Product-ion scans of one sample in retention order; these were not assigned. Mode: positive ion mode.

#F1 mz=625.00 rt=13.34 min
m/z	100.077	124.088	133.088	149.024	150.027	175.134	201.047	202.050	227.203	279.094	280.098	301.076	308.239	310.253	318.225	319.228	320.236	322.253	344.295	399.310	413.325	429.320	441.299	442.302	443.309	443.334	457.349	487.361	501.379	533.416	535.435	553.385	577.448	579.461	621.435	622.439
height	253	80	48	680	48	40	460	56	71	510	86	48	44	63	177	44	60	53	47	56	46	53	999	266	42	91	60	67	43	78	46	41	39	68	173	69

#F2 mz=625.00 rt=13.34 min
m/z	100.076	124.087	133.086	149.024	150.028	201.047	202.050	227.201	279.094	280.098	301.075	310.255	318.226	319.228	320.236	322.254	344.296	399.309	413.325	429.321	441.298	442.302	443.309	443.332	457.349	487.362	501.376	531.388	533.419	535.434	553.385	577.447	579.459	615.583	621.434	622.438
height	248	79	49	684	58	505	57	59	558	101	52	84	186	49	61	65	79	52	43	53	999	272	44	122	61	62	51	51	86	58	47	44	73	46	189	66

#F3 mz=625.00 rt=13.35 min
m/z	100.076	117.091	124.087	133.086	149.023	201.047	202.050	227.201	279.094	280.098	301.076	310.254	318.225	319.229	320.236	322.254	327.254	344.295	399.309	413.324	429.318	441.298	442.301	443.333	457.350	487.361	488.408	493.350	501.378	531.391	533.419	535.432	579.460	615.582	621.433	622.436
height	275	48	89	49	690	531	50	61	540	108	57	77	197	55	68	65	51	125	65	52	59	999	258	127	67	65	47	62	54	48	99	62	63	53	214	69

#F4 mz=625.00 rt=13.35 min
m/z	100.076	124.088	133.087	149.024	150.027	201.047	202.050	227.201	279.094	280.099	301.075	310.253	318.225	320.237	322.253	327.253	344.297	399.308	413.326	429.320	441.299	442.302	443.333	455.318	457.350	487.361	488.409	493.349	501.377	533.418	535.436	553.383	579.462	615.578	621.434	622.438
height	258	90	52	715	50	470	50	53	504	92	48	63	157	66	64	91	151	57	54	55	999	262	130	55	71	73	67	113	61	105	67	49	61	52	260	94

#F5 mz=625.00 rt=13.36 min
m/z	100.076	124.087	149.024	201.047	202.051	227.201	228.198	279.094	280.098	301.077	310.254	318.225	320.237	322.253	324.269	327.254	344.296	399.310	413.324	429.318	441.298	442.302	443.333	455.316	457.349	460.377	487.362	488.410	493.351	501.376	533.418	535.432	579.460	615.579	621.434	622.438
height	320	100	717	601	78	84	86	607	105	58	82	117	73	77	54	184	153	62	56	57	999	256	139	67	78	59	65	110	215	60	117	62	65	66	369	132

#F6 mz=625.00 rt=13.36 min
m/z	100.076	124.088	133.087	149.024	196.134	201.047	202.051	227.201	228.198	279.094	280.097	301.076	310.254	318.225	322.254	327.253	344.296	399.310	429.317	441.298	442.302	443.331	455.315	457.351	460.378	474.393	487.361	488.408	493.351	494.352	501.377	533.419	535.432	615.580	621.433	622.439
height	316	106	68	672	68	600	73	119	131	670	117	70	71	72	90	286	135	73	69	999	271	133	79	79	94	74	79	170	342	83	75	132	74	86	472	175

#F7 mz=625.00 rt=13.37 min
m/z	100.076	124.087	149.024	182.118	196.135	201.047	202.050	227.201	228.198	279.094	280.098	310.254	322.254	327.253	328.257	344.296	429.320	441.299	442.303	443.334	455.316	457.350	460.376	474.392	487.361	488.410	489.412	493.351	494.355	501.380	533.418	535.432	577.445	615.582	621.434	622.439
height	323	112	692	75	102	634	78	163	154	679	117	74	73	427	84	98	70	999	266	139	93	71	118	137	90	222	68	470	135	85	138	79	70	123	662	241

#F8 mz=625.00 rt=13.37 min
m/z	100.076	114.055	124.087	149.023	182.118	196.133	201.047	202.050	227.201	228.199	279.094	280.098	310.256	320.239	322.254	327.253	328.257	441.298	442.302	443.333	455.315	457.350	460.377	474.392	487.363	488.408	493.350	494.354	501.376	533.418	535.434	577.443	615.580	621.435	622.438	623.441
height	351	89	129	611	108	177	815	87	197	172	883	166	91	92	93	535	101	964	257	166	142	91	130	255	92	263	551	148	111	174	111	105	147	999	333	91

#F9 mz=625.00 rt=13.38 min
m/z	100.076	114.056	124.088	149.024	196.134	201.047	202.051	227.201	228.198	279.094	280.098	310.254	322.253	327.255	328.257	399.309	441.299	442.301	443.334	455.314	457.351	460.376	474.392	475.396	487.360	488.408	493.351	494.356	501.377	533.419	535.432	577.445	615.581	621.435	622.438	623.443
height	325	123	110	434	221	730	92	185	105	729	131	82	97	428	74	72	668	161	136	132	84	80	352	106	76	165	400	97	101	141	99	120	154	999	332	91

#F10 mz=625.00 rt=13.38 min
m/z	100.076	114.055	124.088	149.024	196.134	201.047	202.050	227.202	228.198	279.094	280.098	320.238	322.253	327.254	399.310	429.318	441.298	442.302	443.335	455.314	457.349	474.392	475.396	487.360	488.408	493.351	494.354	501.377	533.419	535.434	577.446	579.455	615.581	621.435	622.438	623.442
height	323	136	116	371	282	652	64	141	61	694	128	61	74	315	61	62	563	143	113	139	83	467	136	76	116	255	76	102	121	94	142	68	125	999	366	80

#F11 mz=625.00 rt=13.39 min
m/z	100.076	114.056	124.088	149.024	196.134	201.047	202.050	227.201	279.094	280.098	281.052	322.253	324.269	327.254	429.321	441.299	442.302	443.334	452.410	455.315	457.350	474.393	475.396	487.361	493.351	501.377	533.419	535.435	571.453	576.464	577.448	579.460	615.582	621.434	622.438	623.444
height	298	158	86	311	295	654	79	125	654	121	65	79	60	199	69	418	107	111	74	110	77	451	137	73	106	91	118	81	61	59	152	66	139	999	350	75

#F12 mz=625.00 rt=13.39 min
m/z	100.076	114.056	124.087	133.086	149.024	196.134	201.047	202.050	227.202	279.094	280.097	310.254	320.239	322.252	327.254	399.309	429.319	441.298	442.301	443.335	452.411	455.314	457.352	474.392	475.395	487.363	501.378	533.419	535.433	576.461	577.445	579.456	615.581	621.434	622.438	623.439
height	344	160	108	62	330	317	699	73	155	728	131	75	62	102	157	72	64	405	113	128	66	139	86	407	115	85	94	128	87	69	167	67	128	999	337	75

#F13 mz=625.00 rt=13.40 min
m/z	100.076	114.055	124.088	133.087	149.024	196.134	201.047	202.051	227.201	279.094	280.097	310.255	322.254	327.253	334.254	399.310	429.319	441.299	442.302	443.333	455.315	457.351	474.391	475.394	487.361	501.379	533.418	535.433	571.456	576.464	577.447	579.459	615.582	621.434	622.436	623.443
height	365	154	110	75	320	275	728	86	205	768	136	91	105	127	71	72	67	370	104	154	140	83	320	93	79	87	125	76	72	65	168	74	122	999	335	83

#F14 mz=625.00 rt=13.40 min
m/z	100.076	114.055	124.088	133.086	149.024	196.133	201.047	202.050	227.201	279.094	280.098	310.253	320.240	322.253	327.254	399.309	413.324	429.318	441.298	442.303	443.334	455.314	457.351	474.391	487.362	501.376	533.419	535.433	571.455	577.446	579.460	603.544	615.580	621.433	622.437	623.440
height	439	112	122	71	345	194	794	88	259	827	151	90	89	101	125	84	70	69	353	93	142	145	80	244	86	96	129	75	89	144	70	79	131	999	347	77

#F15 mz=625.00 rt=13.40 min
m/z	100.076	114.055	124.087	133.087	149.024	196.134	201.047	202.050	227.201	279.094	280.098	310.254	320.238	322.253	327.254	334.254	399.308	441.299	442.304	443.333	455.316	457.350	474.392	487.360	501.376	533.420	535.433	549.450	571.457	577.445	579.460	603.539	615.580	621.433	622.438	623.441
height	406	71	126	73	310	152	750	79	296	748	144	79	66	103	119	71	79	315	77	146	96	80	116	101	92	115	80	67	69	126	75	73	108	999	333	78

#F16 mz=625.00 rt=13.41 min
m/z	100.076	124.087	133.086	149.024	196.133	201.047	202.051	227.201	279.094	280.097	310.252	320.238	322.254	324.270	327.254	334.253	399.310	413.324	429.319	441.299	442.302	443.334	455.313	457.349	474.392	487.362	501.378	533.417	535.433	571.459	577.446	603.542	615.581	621.434	622.438	623.441
height	342	101	68	284	74	636	80	306	668	121	68	70	103	71	127	66	73	64	63	260	68	132	98	79	64	70	79	93	56	58	94	94	97	999	331	72

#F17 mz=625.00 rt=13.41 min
m/z	100.076	117.092	124.088	133.088	149.024	201.047	202.050	227.201	279.094	280.097	310.254	320.238	322.253	324.271	327.255	334.253	399.309	413.322	429.319	441.300	442.304	443.334	455.317	457.350	487.361	501.378	533.421	535.434	549.451	571.456	577.444	603.545	615.580	621.434	622.437	623.441
height	329	53	92	75	259	608	67	265	640	115	77	57	81	69	132	54	66	48	54	251	62	119	95	70	68	84	97	68	52	53	67	78	85	999	347	74

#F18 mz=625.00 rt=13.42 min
m/z	100.076	124.087	133.087	149.024	175.134	201.047	202.051	227.201	279.094	280.098	310.255	320.238	322.253	324.269	327.253	334.253	399.311	413.323	429.318	441.299	442.301	443.333	455.313	457.349	487.362	501.378	531.389	533.418	535.431	571.459	577.443	603.541	615.580	621.434	622.438	623.440
height	307	84	59	224	43	542	55	187	627	116	64	53	77	58	136	46	55	49	45	207	54	104	71	62	59	63	42	79	48	47	57	61	66	999	350	68

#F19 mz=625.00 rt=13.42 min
m/z	98.985	100.076	124.087	133.087	149.023	201.047	202.050	227.201	256.227	279.094	280.098	308.238	310.254	320.237	322.254	324.269	327.254	355.071	399.310	413.324	429.321	441.298	442.300	443.335	455.312	457.347	487.361	501.377	502.425	533.419	577.443	603.542	615.581	621.434	622.437	623.441
height	42	300	93	62	206	583	56	139	53	567	113	43	54	52	75	51	143	42	58	50	49	172	48	98	54	60	64	63	41	74	52	68	66	999	351	85

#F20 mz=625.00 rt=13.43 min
m/z	100.076	124.087	133.087	149.024	201.047	202.051	227.200	256.227	279.094	280.098	310.252	320.238	322.255	324.269	327.254	334.254	399.309	413.325	429.318	441.300	442.303	443.334	455.317	457.350	487.363	501.378	502.422	533.417	535.435	549.450	577.445	603.543	615.580	621.434	622.438	623.440
height	275	73	48	173	481	52	131	54	495	85	55	40	77	51	135	50	55	45	43	151	40	94	55	57	52	62	42	73	45	46	55	54	62	999	351	76

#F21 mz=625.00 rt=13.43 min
m/z	98.985	100.076	100.112	124.087	133.086	149.025	201.047	202.051	227.201	256.227	279.094	280.098	310.253	320.238	322.253	324.269	327.254	334.254	399.310	413.325	429.317	441.299	443.335	455.315	457.351	487.361	501.376	502.426	533.420	549.449	577.447	603.544	615.583	621.435	622.437	623.441
height	41	285	43	80	66	158	542	58	172	76	603	115	55	40	74	58	153	50	57	54	44	125	95	52	64	56	53	51	81	44	40	57	66	999	357	84

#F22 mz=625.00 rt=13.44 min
m/z	98.985	100.077	100.113	124.087	133.087	149.024	201.047	202.051	227.201	256.229	279.094	280.098	310.253	320.240	322.253	324.269	327.254	334.252	399.307	413.324	441.300	443.335	455.316	457.351	487.362	501.377	502.423	531.391	533.420	549.450	577.446	603.540	615.581	621.434	622.437	623.442
height	42	319	42	89	62	142	572	64	272	91	621	127	57	48	82	59	131	51	51	52	132	109	52	67	59	56	59	42	89	66	54	41	63	999	335	76

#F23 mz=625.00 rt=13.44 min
m/z	98.985	100.076	100.112	124.087	133.086	149.024	201.047	202.050	227.202	228.203	256.228	279.094	280.097	310.253	320.239	322.256	324.268	327.254	334.254	399.310	413.325	429.319	441.298	443.334	457.350	480.443	487.362	501.378	502.423	533.419	549.449	577.444	615.582	621.434	622.437	623.439
height	58	360	56	102	67	154	719	78	414	53	102	721	130	67	64	105	65	159	66	59	64	68	117	127	70	53	65	75	77	108	75	78	67	999	330	81

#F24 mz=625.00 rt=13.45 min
m/z	100.076	124.087	133.087	149.024	201.047	202.051	210.149	227.201	228.205	256.227	270.243	279.094	280.097	310.252	320.237	322.254	324.269	327.253	334.253	399.311	429.319	441.299	443.335	455.315	457.350	480.442	487.362	501.375	502.424	527.430	533.419	549.448	577.443	621.434	622.437	623.440
height	455	125	86	167	820	94	73	522	69	93	109	901	149	87	77	122	90	152	80	73	76	149	155	68	91	85	77	68	124	73	121	87	88	999	330	91

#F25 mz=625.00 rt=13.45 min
m/z	100.076	100.113	124.087	133.087	149.024	196.133	201.047	202.050	210.149	224.165	227.201	256.228	270.244	279.094	280.098	310.255	320.238	322.254	324.270	327.253	399.308	429.317	441.300	443.335	455.316	457.350	480.442	487.361	488.408	502.424	533.418	549.451	577.444	618.472	621.435	622.437
height	550	100	152	102	200	94	999	102	116	100	613	105	232	954	185	121	83	135	116	136	90	84	168	179	102	94	116	95	103	141	148	117	105	91	889	318

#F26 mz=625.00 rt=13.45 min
m/z	100.076	100.112	124.087	133.086	149.024	196.134	201.047	202.051	210.150	224.166	227.201	256.229	270.243	279.094	280.098	310.253	320.239	322.254	324.270	327.254	399.309	429.318	441.300	443.336	457.351	474.392	480.443	487.364	488.408	502.423	533.418	549.451	577.443	618.472	621.434	622.437
height	418	87	126	89	143	108	791	87	130	163	374	64	263	999	184	85	70	113	89	90	72	63	110	130	98	84	121	77	159	152	102	89	94	77	575	186

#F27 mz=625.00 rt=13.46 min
m/z	100.076	100.113	124.086	133.086	149.024	196.135	201.047	202.051	210.150	224.165	227.201	270.243	279.094	280.098	310.254	322.254	324.270	327.253	334.253	383.332	441.300	443.335	457.350	466.426	474.394	480.442	487.362	488.408	502.423	533.419	549.450	577.444	601.529	618.471	621.433	622.438
height	517	113	167	98	162	139	919	100	193	222	318	334	999	164	95	122	101	114	80	83	120	163	101	102	88	162	96	272	214	132	117	99	89	99	607	210

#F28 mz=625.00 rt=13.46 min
m/z	100.076	100.112	124.087	133.086	149.024	196.134	201.047	202.051	210.149	224.165	227.201	270.244	279.094	280.099	310.254	322.253	324.269	327.254	383.331	441.300	443.335	457.351	466.426	474.392	480.443	487.361	488.407	489.413	502.424	533.417	549.448	577.443	601.528	618.472	621.434	622.437
height	512	111	130	84	160	109	941	105	254	289	251	322	999	203	102	122	95	117	109	144	158	110	140	84	144	81	443	127	185	124	107	114	99	92	646	216

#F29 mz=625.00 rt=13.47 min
m/z	100.076	100.112	124.086	133.087	149.024	201.047	202.050	210.150	224.165	227.201	270.244	279.094	280.098	310.254	322.254	324.269	327.254	334.253	383.332	399.310	441.300	443.336	457.348	466.425	480.442	487.362	488.408	489.412	502.425	533.420	547.432	549.449	577.445	601.528	621.434	622.438
height	504	103	162	97	151	939	103	349	253	275	214	999	182	102	117	104	101	82	99	79	140	152	99	157	103	86	419	141	135	117	87	120	94	117	593	218

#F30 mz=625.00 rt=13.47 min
m/z	100.076	100.111	124.086	128.070	133.087	149.024	201.047	202.052	210.150	224.166	227.201	270.243	279.094	280.097	310.253	322.254	324.270	327.254	334.255	380.389	383.330	429.318	441.299	443.334	457.350	466.426	487.361	488.408	489.412	502.423	533.419	545.403	549.450	601.526	621.434	622.439
height	549	76	152	109	111	149	950	117	468	200	369	139	999	191	91	128	112	110	83	85	94	78	115	165	105	174	97	507	148	77	114	84	118	97	621	206

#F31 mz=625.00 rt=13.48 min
m/z	100.076	100.113	124.088	128.070	133.086	149.024	201.047	202.051	210.150	211.154	224.165	227.201	279.095	280.099	298.311	310.253	322.254	324.270	327.254	334.254	380.390	399.311	441.300	443.335	457.349	466.427	483.403	487.361	488.408	489.413	533.418	545.402	547.436	549.452	621.434	622.438
height	568	100	150	147	124	158	976	99	724	99	162	591	999	182	117	93	148	116	121	89	112	93	123	177	124	223	91	92	635	172	121	95	121	135	619	196

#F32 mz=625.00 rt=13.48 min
m/z	98.985	100.076	124.087	128.070	133.087	149.024	182.154	201.047	202.050	210.149	211.152	227.201	228.204	279.094	280.096	298.312	310.253	322.254	324.269	327.253	380.388	441.300	443.334	457.351	466.427	467.428	483.401	487.360	488.408	489.412	533.419	545.402	547.434	549.448	621.433	622.438
height	92	576	130	201	109	141	114	965	108	946	118	629	105	999	195	115	96	116	99	112	136	128	154	101	249	100	86	94	742	190	114	93	96	109	510	174

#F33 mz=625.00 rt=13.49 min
m/z	98.985	100.076	111.045	124.087	128.070	133.086	149.024	182.155	201.047	202.050	210.149	211.152	227.201	279.094	280.097	298.311	310.254	322.254	324.269	327.254	334.254	380.389	441.300	443.335	457.348	466.426	467.428	483.402	487.362	488.407	489.411	533.418	547.434	549.448	621.434	622.436
height	93	453	108	92	234	85	115	124	682	82	999	135	542	781	133	137	75	94	86	92	75	148	73	119	95	286	93	87	77	715	229	83	85	95	398	142

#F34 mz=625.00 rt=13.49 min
m/z	98.984	100.076	100.113	111.044	124.087	128.070	133.087	149.023	182.155	201.047	202.051	210.149	211.153	227.201	228.204	279.094	280.098	298.311	310.253	322.256	324.270	327.253	380.389	441.302	443.336	457.349	466.426	467.429	483.404	488.408	489.412	545.405	547.434	549.449	621.434	622.437
height	104	383	64	99	84	231	68	83	131	599	71	999	119	391	56	698	128	128	58	75	65	70	161	65	100	95	276	84	70	679	191	66	56	72	265	95

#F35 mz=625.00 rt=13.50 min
m/z	98.985	100.076	100.113	111.044	124.087	128.071	133.087	149.025	182.155	201.047	202.051	210.149	211.153	227.202	279.094	280.098	298.310	310.254	322.253	324.269	327.254	380.390	429.319	441.299	443.335	457.348	466.426	467.429	483.403	488.408	489.411	533.416	547.433	549.450	621.434	622.437
height	133	402	56	90	74	227	67	78	111	592	65	999	120	279	616	113	142	54	70	70	72	175	52	61	104	111	295	80	61	658	194	59	71	78	205	62

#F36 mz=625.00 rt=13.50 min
m/z	98.984	100.076	111.044	124.087	128.070	133.087	149.024	182.155	201.047	202.051	210.149	211.152	227.200	279.094	280.097	298.310	310.253	322.253	324.269	327.253	380.389	381.393	429.319	441.297	443.333	457.345	466.426	467.428	483.399	487.358	488.407	489.410	533.419	547.432	549.450	621.431
height	223	414	106	86	236	69	88	131	640	72	999	122	210	685	120	175	59	78	76	67	210	60	61	66	110	149	275	85	74	66	681	204	64	81	84	163

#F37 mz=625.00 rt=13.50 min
m/z	98.985	100.076	111.044	124.087	128.071	133.087	149.024	182.155	201.047	202.049	210.149	211.152	227.201	279.094	280.098	298.311	310.252	322.254	324.269	327.254	334.254	355.070	380.390	441.302	443.335	457.344	466.426	467.430	483.402	487.361	488.407	489.411	545.406	547.433	549.448	621.432
height	372	540	95	112	223	112	110	116	808	77	999	124	188	970	160	206	81	106	102	77	76	77	265	83	138	218	308	95	85	82	650	185	84	95	106	152

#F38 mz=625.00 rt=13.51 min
m/z	98.985	100.076	100.113	111.045	124.088	128.070	133.087	149.024	182.154	201.047	202.050	210.149	211.153	227.201	256.228	279.094	280.098	298.312	310.254	322.253	324.269	334.255	355.072	380.389	441.298	443.335	457.345	466.426	483.404	487.360	488.407	489.410	533.419	547.434	549.451	621.434
height	397	465	87	72	124	150	88	108	73	959	112	689	84	187	71	999	180	158	71	107	120	87	75	224	72	150	269	206	91	73	393	111	73	98	104	104

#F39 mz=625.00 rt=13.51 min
m/z	98.984	100.076	100.112	124.087	128.071	133.086	149.024	201.047	202.051	210.150	227.201	256.228	279.094	280.098	298.311	310.254	322.252	324.269	327.253	334.254	336.270	355.070	380.390	441.298	443.334	457.346	466.425	483.401	487.359	488.408	489.409	533.416	545.405	547.433	549.449	621.432
height	424	525	83	128	123	108	138	999	105	513	276	88	997	185	155	96	123	123	92	93	82	89	211	82	140	253	130	87	88	288	82	80	94	116	116	105

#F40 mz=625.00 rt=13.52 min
m/z	98.984	100.076	117.091	124.087	128.070	133.087	149.024	175.132	201.047	202.050	210.149	227.201	279.094	280.098	298.311	310.253	322.253	324.269	327.252	334.253	336.269	355.070	380.390	399.308	429.318	441.301	443.335	457.346	466.425	487.360	488.407	533.417	545.402	547.434	549.451	621.432
height	276	489	67	121	75	114	116	67	915	117	295	402	999	192	96	74	111	129	77	106	70	71	101	69	72	92	152	183	70	86	156	74	71	115	106	90

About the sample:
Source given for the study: cover crops
Preparation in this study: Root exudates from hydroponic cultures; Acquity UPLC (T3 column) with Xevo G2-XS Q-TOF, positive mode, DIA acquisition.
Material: root exudate
Setting: hydroponic
Method: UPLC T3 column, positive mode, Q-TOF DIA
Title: CoverCrop RootExudates LCMS/MS DIA
Repository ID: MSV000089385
